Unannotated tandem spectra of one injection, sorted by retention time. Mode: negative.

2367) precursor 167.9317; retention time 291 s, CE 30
> 61.9883 <75>
> 76.9700 <5>
> 82.9541 <100>
> 84.9512 <10>
> 125.0972 <5>
> 149.0095 <5>
> 167.9315 <3>

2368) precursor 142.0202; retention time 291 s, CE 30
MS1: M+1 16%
> 59.0138 <100>
> 60.0172 <3>

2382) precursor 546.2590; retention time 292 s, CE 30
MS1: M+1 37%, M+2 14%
> 59.0138 <5>
> 61.9883 <100>
> 141.0170 <3>
> 154.9480 <3>
> 217.0039 <3>

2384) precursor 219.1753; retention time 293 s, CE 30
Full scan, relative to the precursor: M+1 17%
> 59.0138 <100>
> 60.0171 <11>
> 61.0180 <3>
> 61.9882 <4>
> 132.9819 <2>
> 174.9924 <35>
> 175.9958 <11>
> 176.9970 <2>
> 178.9853 <5>
> 217.0027 <21>
> 219.1752 <89>

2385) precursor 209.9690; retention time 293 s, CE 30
> 59.0137 <4>
> 61.9883 <11>
> 96.9601 <11>
> 124.9913 <100>
> 125.9948 <2>
> 127.0012 <4>
> 154.9474 <6>
> 167.0201 <6>
> 167.1444 <2>
> 172.9576 <8>

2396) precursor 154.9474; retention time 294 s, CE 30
> 59.0138 <100>
> 60.0172 <3>
> 94.9808 <3>
> 154.9473 <39>

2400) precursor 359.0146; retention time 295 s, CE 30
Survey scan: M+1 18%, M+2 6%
> 59.0138 <61>
> 61.9883 <21>
> 68.9956 <3>
> 112.9856 <5>
> 164.9818 <2>
> 174.9924 <18>
> 176.9295 <4>
> 194.9400 <6>
> 194.9556 <2>
> 201.0255 <23>
> 202.0269 <5>
> 202.9878 <12>
> 217.0029 <100>
> 218.0065 <8>
> 226.9859 <3>
> 232.9243 <14>
> 276.9428 <2>
> 304.9643 <6>

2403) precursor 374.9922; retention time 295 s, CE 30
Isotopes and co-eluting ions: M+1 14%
> 59.0137 <35>
> 61.9883 <17>
> 82.9540 <2>
> 174.9925 <20>
> 217.0028 <100>
> 218.0063 <6>
> 226.9861 <4>
> 274.8809 <8>
> 279.2323 <2>
> 292.8919 <5>
> 314.8729 <10>
> 315.8726 <2>
> 372.8668 <2>
> 374.9942 <4>

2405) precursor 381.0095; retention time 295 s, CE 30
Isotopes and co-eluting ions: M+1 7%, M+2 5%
> 59.0138 <19>
> 61.9883 <35>
> 174.9926 <12>
> 217.0029 <100>
> 218.0065 <7>
> 274.8807 <2>
> 283.2644 <4>
> 297.1527 <2>

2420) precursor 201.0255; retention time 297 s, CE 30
> 59.0138 <100>
> 60.0171 <2>
> 157.0356 <8>
> 159.0148 <4>
> 174.9923 <4>
> 199.1702 <4>
> 201.0254 <19>

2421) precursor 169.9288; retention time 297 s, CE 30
> 61.9883 <100>
> 82.9541 <82>
> 84.9512 <75>
> 89.0245 <3>
> 125.0973 <10>
> 153.0920 <3>
> 167.9316 <2>
> 169.9290 <3>

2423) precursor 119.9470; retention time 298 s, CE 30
> 59.0138 <18>
> 61.9883 <100>
> 93.0345 <6>
> 119.9469 <3>

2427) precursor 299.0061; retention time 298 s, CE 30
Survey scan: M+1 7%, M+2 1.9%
> 59.0138 <55>
> 174.9924 <22>
> 217.0028 <100>
> 218.0063 <7>
> 297.1526 <3>
> 297.2437 <3>

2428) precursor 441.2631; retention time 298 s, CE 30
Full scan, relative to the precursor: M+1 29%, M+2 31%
> 59.0138 <75>
> 61.9884 <61>
> 66.0484 <4>
> 89.0325 <5>
> 90.9818 <5>
> 91.9158 <8>
> 112.9855 <6>
> 143.0719 <5>
> 174.9929 <10>
> 201.0253 <16>
> 202.9869 <33>
> 217.0028 <100>
> 218.0065 <9>
> 274.8809 <10>
> 292.8925 <18>
> 359.0152 <9>
> 360.9760 <13>
> 370.8678 <38>

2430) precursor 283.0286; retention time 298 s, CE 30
> 59.0138 <57>
> 157.0355 <5>
> 174.9923 <5>
> 200.9448 <4>
> 201.0254 <100>
> 202.0272 <20>
> 202.9868 <12>
> 203.0216 <6>
> 217.0029 <7>
> 281.2486 <61>

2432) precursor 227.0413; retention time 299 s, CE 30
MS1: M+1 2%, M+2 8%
> 59.0138 <100>
> 60.0171 <2>
> 167.0199 <3>

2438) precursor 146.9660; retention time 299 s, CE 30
> 61.9883 <100>

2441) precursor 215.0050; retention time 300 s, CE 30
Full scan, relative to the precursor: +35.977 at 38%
> 59.0138 <100>
> 132.9818 <3>
> 154.9471 <16>
> 172.9576 <2>
> 174.9924 <54>

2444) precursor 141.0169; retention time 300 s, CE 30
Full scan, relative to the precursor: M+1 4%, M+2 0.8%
> 59.0138 <100>
> 60.0171 <2>

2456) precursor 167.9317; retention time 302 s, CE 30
> 61.9883 <77>
> 76.9700 <5>
> 82.9541 <100>
> 84.9512 <11>
> 125.0971 <6>
> 149.0093 <5>
> 150.9886 <2>
> 167.9316 <4>

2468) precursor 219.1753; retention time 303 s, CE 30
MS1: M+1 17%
> 59.0138 <100>
> 60.0172 <10>
> 61.0179 <2>
> 61.9883 <4>
> 132.9820 <2>
> 174.9924 <38>
> 175.9959 <10>
> 178.9852 <6>
> 217.0029 <21>
> 219.1753 <86>

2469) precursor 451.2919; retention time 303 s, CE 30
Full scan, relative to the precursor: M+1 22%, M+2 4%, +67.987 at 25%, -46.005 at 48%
> 59.0139 <21>
> 61.9883 <100>
> 62.9927 <4>
> 65.0352 <4>
> 90.8923 <4>
> 91.9176 <11>
> 94.9803 <5>
> 106.1104 <4>
> 270.9268 <6>
> 344.1311 <4>
> 370.8679 <31>
> 371.8678 <5>
> 390.8627 <6>
> 392.8499 <21>
> 405.2847 <6>
> 414.8223 <5>

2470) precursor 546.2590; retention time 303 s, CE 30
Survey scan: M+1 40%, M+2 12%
> 59.0138 <5>
> 61.9883 <100>
> 141.0168 <3>
> 154.9478 <3>

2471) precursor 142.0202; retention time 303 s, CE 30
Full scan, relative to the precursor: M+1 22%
> 59.0138 <100>
> 60.0171 <3>

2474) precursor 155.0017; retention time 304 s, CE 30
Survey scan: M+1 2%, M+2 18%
> 59.0138 <100>

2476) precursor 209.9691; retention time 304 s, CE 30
> 59.0137 <4>
> 61.9883 <10>
> 96.9602 <9>
> 124.9913 <100>
> 125.9951 <2>
> 127.0011 <3>
> 154.9474 <7>
> 167.0202 <6>
> 172.9576 <8>
> 208.0978 <3>
> 209.9692 <2>

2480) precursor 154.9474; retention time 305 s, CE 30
> 59.0138 <100>
> 60.0172 <2>
> 154.9473 <37>

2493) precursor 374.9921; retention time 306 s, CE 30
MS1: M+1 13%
> 59.0138 <36>
> 61.9883 <12>
> 174.9924 <17>
> 217.0029 <100>
> 218.0063 <7>
> 226.9868 <3>
> 274.8810 <6>
> 291.0913 <8>
> 292.8919 <4>
> 314.8733 <8>
> 359.1532 <7>
> 360.1554 <2>
> 374.9927 <4>

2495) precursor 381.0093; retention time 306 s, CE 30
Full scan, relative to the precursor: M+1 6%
> 59.0138 <21>
> 61.9883 <34>
> 174.9924 <11>
> 217.0029 <100>
> 218.0060 <8>
> 283.2636 <5>
> 297.1526 <3>

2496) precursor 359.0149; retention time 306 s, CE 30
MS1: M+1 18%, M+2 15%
> 59.0138 <50>
> 61.9883 <20>
> 87.0085 <3>
> 112.9854 <3>
> 174.9922 <17>
> 176.9294 <4>
> 194.9400 <6>
> 194.9561 <3>
> 201.0253 <24>
> 202.0273 <3>
> 202.9873 <12>
> 214.9146 <2>
> 217.0029 <100>
> 218.0063 <7>
> 232.9254 <10>
> 233.9239 <3>
> 276.9378 <4>
> 304.9643 <7>

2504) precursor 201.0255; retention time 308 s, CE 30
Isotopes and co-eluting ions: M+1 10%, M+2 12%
> 59.0138 <100>
> 60.0172 <2>
> 157.0355 <7>
> 159.0147 <5>
> 174.9925 <5>
> 199.1701 <3>
> 201.0254 <18>

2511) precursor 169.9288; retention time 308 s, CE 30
> 61.9883 <100>
> 82.9542 <72>
> 84.9512 <75>
> 125.0971 <10>
> 127.1127 <2>
> 153.0922 <3>
> 169.9289 <2>

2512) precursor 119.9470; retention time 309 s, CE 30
> 59.0138 <21>
> 61.9883 <100>
> 93.0346 <5>
> 119.9470 <3>

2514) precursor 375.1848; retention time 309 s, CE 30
> 59.0138 <30>
> 61.9883 <14>
> 82.9541 <4>
> 159.0843 <3>
> 174.9925 <17>
> 217.0029 <100>
> 218.0062 <7>
> 226.9866 <9>
> 274.8808 <6>
> 291.0911 <49>
> 292.0922 <14>
> 292.8916 <4>
> 314.8731 <9>
> 317.0365 <3>
> 332.8841 <3>
> 359.1537 <52>
> 360.1554 <18>
> 375.1852 <4>

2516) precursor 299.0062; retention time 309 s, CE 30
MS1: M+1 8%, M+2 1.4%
> 59.0138 <55>
> 174.9923 <26>
> 217.0029 <100>
> 218.0063 <7>
> 297.1534 <4>
> 297.2427 <4>

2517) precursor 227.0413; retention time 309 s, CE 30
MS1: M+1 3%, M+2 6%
> 59.0138 <100>
> 60.0172 <3>
> 167.0198 <4>

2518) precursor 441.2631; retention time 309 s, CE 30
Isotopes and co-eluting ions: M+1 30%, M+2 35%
> 59.0138 <72>
> 61.9883 <92>
> 79.0539 <5>
> 82.9539 <7>
> 91.9145 <5>
> 112.9859 <7>
> 121.1185 <6>
> 201.0256 <18>
> 202.9879 <30>
> 217.0031 <100>
> 274.8803 <10>
> 292.8923 <21>
> 359.0137 <14>
> 360.9749 <10>
> 370.8696 <43>

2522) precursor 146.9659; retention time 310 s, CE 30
> 61.9883 <100>

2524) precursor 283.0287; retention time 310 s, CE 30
> 59.0138 <55>
> 61.9882 <2>
> 157.0352 <4>
> 159.0148 <3>
> 174.9920 <3>
> 200.9460 <4>
> 201.0254 <100>
> 202.0270 <23>
> 202.9872 <11>
> 203.0230 <6>
> 217.0031 <6>
> 281.2486 <51>

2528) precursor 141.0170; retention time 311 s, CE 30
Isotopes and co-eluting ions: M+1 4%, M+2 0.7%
> 59.0138 <100>
> 60.0172 <3>

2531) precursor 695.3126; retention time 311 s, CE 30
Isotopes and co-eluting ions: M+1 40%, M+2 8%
> 59.0138 <100>
> 60.0171 <2>
> 61.9883 <4>
> 78.9591 <3>
> 695.3125 <15>

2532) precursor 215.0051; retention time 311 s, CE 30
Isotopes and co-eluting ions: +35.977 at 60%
> 59.0138 <100>
> 154.9473 <15>
> 174.9924 <57>
> 215.0088 <4>

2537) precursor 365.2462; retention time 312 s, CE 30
> 59.0138 <23>
> 61.9883 <17>
> 68.9957 <8>
> 112.9856 <19>
> 174.9923 <7>
> 201.0255 <27>
> 202.0268 <9>
> 202.9875 <21>
> 217.0022 <15>
> 232.9256 <18>
> 274.8810 <59>
> 275.8808 <10>
> 276.8796 <9>
> 283.2637 <17>
> 292.8916 <100>
> 293.8919 <16>
> 294.8904 <10>
> 304.9637 <7>

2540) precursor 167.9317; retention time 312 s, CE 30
> 61.9883 <74>
> 76.9701 <6>
> 82.9541 <100>
> 84.9512 <11>
> 94.9807 <2>
> 125.0972 <6>
> 149.0094 <5>
> 150.9886 <2>
> 166.0508 <2>
> 167.9314 <3>

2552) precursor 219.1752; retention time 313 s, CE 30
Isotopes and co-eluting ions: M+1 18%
> 59.0138 <100>
> 60.0172 <11>
> 61.0180 <3>
> 61.9883 <4>
> 174.9924 <37>
> 175.9959 <11>
> 178.9852 <7>
> 217.0028 <18>
> 219.1752 <93>

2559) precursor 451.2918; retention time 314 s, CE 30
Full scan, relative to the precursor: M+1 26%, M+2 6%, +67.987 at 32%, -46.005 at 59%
> 59.0137 <17>
> 61.9883 <100>
> 72.9285 <4>
> 91.9149 <8>
> 91.9196 <6>
> 94.9805 <5>
> 270.9250 <8>
> 301.0260 <5>
> 343.7083 <4>
> 370.8693 <28>
> 371.8680 <7>
> 390.8603 <7>
> 392.8509 <31>
> 405.2846 <7>
> 414.4140 <5>
> 414.8266 <5>
> 434.8068 <5>

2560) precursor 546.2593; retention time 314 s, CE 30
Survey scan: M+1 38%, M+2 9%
> 59.0139 <5>
> 61.9883 <100>
> 141.0172 <3>
> 154.9475 <3>
> 217.0038 <2>

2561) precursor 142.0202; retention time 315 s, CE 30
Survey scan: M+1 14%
> 59.0138 <100>
> 60.0172 <3>

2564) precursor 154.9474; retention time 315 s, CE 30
> 59.0138 <100>
> 60.0171 <2>
> 94.9807 <2>
> 154.9473 <37>

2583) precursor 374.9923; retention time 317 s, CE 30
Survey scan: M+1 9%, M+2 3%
> 59.0138 <36>
> 61.9883 <16>
> 174.9923 <19>
> 217.0028 <100>
> 218.0063 <7>
> 226.9867 <3>
> 274.8809 <6>
> 291.0912 <20>
> 292.0913 <5>
> 292.8915 <4>
> 314.8729 <9>
> 359.1535 <21>
> 360.1546 <7>
> 374.9897 <4>

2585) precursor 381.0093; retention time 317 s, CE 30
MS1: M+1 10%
> 59.0137 <18>
> 61.9883 <29>
> 174.9923 <13>
> 217.0028 <100>
> 218.0068 <7>
> 283.2638 <6>
> 284.2678 <3>
> 297.1529 <3>

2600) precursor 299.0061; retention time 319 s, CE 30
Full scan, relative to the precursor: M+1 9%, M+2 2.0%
> 59.0138 <55>
> 174.9924 <24>
> 217.0028 <100>
> 218.0062 <7>
> 297.1537 <4>
> 297.2432 <3>

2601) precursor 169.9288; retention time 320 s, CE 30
> 61.9883 <100>
> 82.9541 <76>
> 84.9512 <73>
> 125.0971 <11>
> 153.0920 <3>
> 167.9314 <3>
> 169.9288 <3>

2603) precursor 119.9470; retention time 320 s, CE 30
> 59.0138 <22>
> 61.9883 <100>
> 93.0346 <5>
> 119.9469 <3>

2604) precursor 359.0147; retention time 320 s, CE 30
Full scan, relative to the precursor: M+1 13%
> 59.0138 <60>
> 61.9883 <16>
> 112.9854 <4>
> 174.9923 <21>
> 176.9294 <4>
> 194.9267 <4>
> 194.9414 <4>
> 194.9553 <3>
> 201.0258 <26>
> 202.0271 <6>
> 202.9877 <13>
> 203.0227 <3>
> 217.0029 <100>
> 218.0064 <5>
> 232.9245 <11>
> 276.9333 <3>
> 304.9643 <7>
> 315.7908 <2>

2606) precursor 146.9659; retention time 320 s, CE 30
> 61.9883 <100>

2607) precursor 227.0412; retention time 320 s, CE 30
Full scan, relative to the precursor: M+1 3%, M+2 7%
> 59.0138 <100>
> 60.0171 <3>
> 167.0198 <4>

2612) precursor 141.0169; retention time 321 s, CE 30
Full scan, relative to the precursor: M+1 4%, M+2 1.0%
> 59.0138 <100>
> 60.0171 <3>

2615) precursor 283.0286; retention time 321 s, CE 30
> 59.0138 <58>
> 157.0355 <6>
> 159.0146 <4>
> 174.9923 <5>
> 200.9454 <5>
> 201.0255 <100>
> 202.0269 <22>
> 202.9875 <15>
> 203.0229 <6>
> 217.0034 <6>
> 281.2487 <47>

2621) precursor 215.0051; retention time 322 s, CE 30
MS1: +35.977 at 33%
> 59.0138 <100>
> 132.9818 <2>
> 154.9471 <13>
> 174.9924 <55>
> 215.0090 <4>

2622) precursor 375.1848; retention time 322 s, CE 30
> 59.0137 <29>
> 61.9883 <14>
> 82.9542 <3>
> 174.9924 <18>
> 217.0028 <100>
> 218.0067 <7>
> 226.9864 <8>
> 274.8806 <6>
> 291.0910 <31>
> 292.0916 <8>
> 292.8908 <4>
> 314.8732 <9>
> 315.8720 <2>
> 359.1534 <31>
> 360.1557 <11>
> 375.1852 <3>

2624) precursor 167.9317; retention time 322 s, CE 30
> 61.9883 <75>
> 76.9700 <5>
> 82.9541 <100>
> 84.9512 <11>
> 94.9807 <2>
> 125.0970 <7>
> 149.0095 <6>
> 150.9887 <3>
> 167.9315 <4>

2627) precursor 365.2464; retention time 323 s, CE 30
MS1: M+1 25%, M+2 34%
> 59.0137 <21>
> 61.9882 <15>
> 112.9856 <18>
> 201.0252 <37>
> 202.9871 <18>
> 203.0227 <6>
> 217.0032 <20>
> 232.9242 <16>
> 269.2477 <7>
> 274.8810 <56>
> 275.8797 <11>
> 276.8788 <8>
> 283.2641 <20>
> 292.8913 <100>
> 293.8905 <17>
> 294.8884 <13>
> 304.9651 <6>
> 310.9013 <6>

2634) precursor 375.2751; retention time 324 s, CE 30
> 59.0138 <33>
> 61.9883 <11>
> 174.9925 <18>
> 217.0028 <100>
> 218.0066 <7>
> 226.9867 <14>
> 274.8805 <6>
> 291.0909 <26>
> 292.0925 <7>
> 292.8915 <4>
> 293.0890 <2>
> 314.8742 <8>
> 316.8703 <2>
> 317.0370 <4>
> 359.1533 <25>
> 360.1546 <8>
> 361.1537 <3>

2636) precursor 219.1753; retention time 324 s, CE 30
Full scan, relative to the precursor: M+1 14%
> 59.0138 <100>
> 60.0171 <11>
> 61.0181 <3>
> 61.9883 <4>
> 174.9923 <35>
> 175.9958 <10>
> 176.9970 <2>
> 178.9853 <7>
> 217.0029 <19>
> 219.1752 <79>

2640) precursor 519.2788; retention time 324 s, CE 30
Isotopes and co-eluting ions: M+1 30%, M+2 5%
> 59.0138 <4>
> 61.9883 <9>
> 68.9957 <38>
> 82.9540 <2>
> 112.9856 <100>
> 113.9891 <3>
> 154.9472 <4>
> 217.0032 <2>

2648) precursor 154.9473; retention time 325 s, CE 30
> 59.0138 <100>
> 60.0172 <2>
> 94.9804 <2>
> 113.0608 <2>
> 154.9473 <35>

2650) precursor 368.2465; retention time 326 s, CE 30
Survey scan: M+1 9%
> 59.0137 <79>
> 61.9884 <39>
> 87.0088 <29>
> 91.9175 <65>
> 99.0087 <35>
> 106.1468 <27>
> 202.9874 <100>
> 217.0034 <38>
> 270.9268 <39>
> 351.2919 <55>

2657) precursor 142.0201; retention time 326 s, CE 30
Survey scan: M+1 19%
> 59.0138 <100>
> 60.0171 <4>

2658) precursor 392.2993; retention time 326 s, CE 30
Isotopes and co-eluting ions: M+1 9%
> 59.0138 <100>
> 60.0171 <13>
> 61.0180 <5>

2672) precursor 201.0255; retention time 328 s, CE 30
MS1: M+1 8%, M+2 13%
> 59.0138 <100>
> 60.0172 <2>
> 157.0356 <8>
> 159.0149 <4>
> 174.9926 <4>
> 199.1703 <3>
> 201.0254 <20>

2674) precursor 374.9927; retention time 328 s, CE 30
> 59.0138 <34>
> 61.9882 <4>
> 91.9187 <2>
> 174.9924 <20>
> 217.0029 <100>
> 218.0065 <6>
> 226.9869 <12>
> 274.8816 <6>
> 279.2327 <2>
> 291.0912 <4>
> 292.8923 <4>
> 314.8725 <7>
> 317.0366 <3>
> 359.1532 <5>
> 360.1574 <3>
> 374.9910 <2>

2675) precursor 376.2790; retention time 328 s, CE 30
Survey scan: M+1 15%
> 59.0138 <44>
> 61.9883 <8>
> 91.9155 <4>
> 174.9923 <20>
> 208.9760 <8>
> 210.9556 <4>
> 217.0029 <100>
> 217.0242 <5>
> 218.0069 <7>
> 226.9868 <92>
> 227.9874 <11>
> 274.8809 <6>
> 292.8907 <3>
> 304.9642 <3>
> 314.8720 <10>
> 317.0367 <30>
> 318.0391 <6>
> 359.1531 <5>

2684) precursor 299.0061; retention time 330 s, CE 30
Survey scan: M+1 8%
> 59.0138 <55>
> 174.9923 <23>
> 217.0028 <100>
> 218.0062 <8>
> 297.1529 <6>
> 297.2432 <3>

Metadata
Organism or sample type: Homo sapiens
Instrument: Thermo Q Exactive Orbitrap
Run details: clinical group: treatment-resistant depression; material: blood serum; treatment: D; chromatography: Reversed phase; ACQUITY UPLC BEH C18 (50 x 2.1 mm, 1.7 µm)
Project: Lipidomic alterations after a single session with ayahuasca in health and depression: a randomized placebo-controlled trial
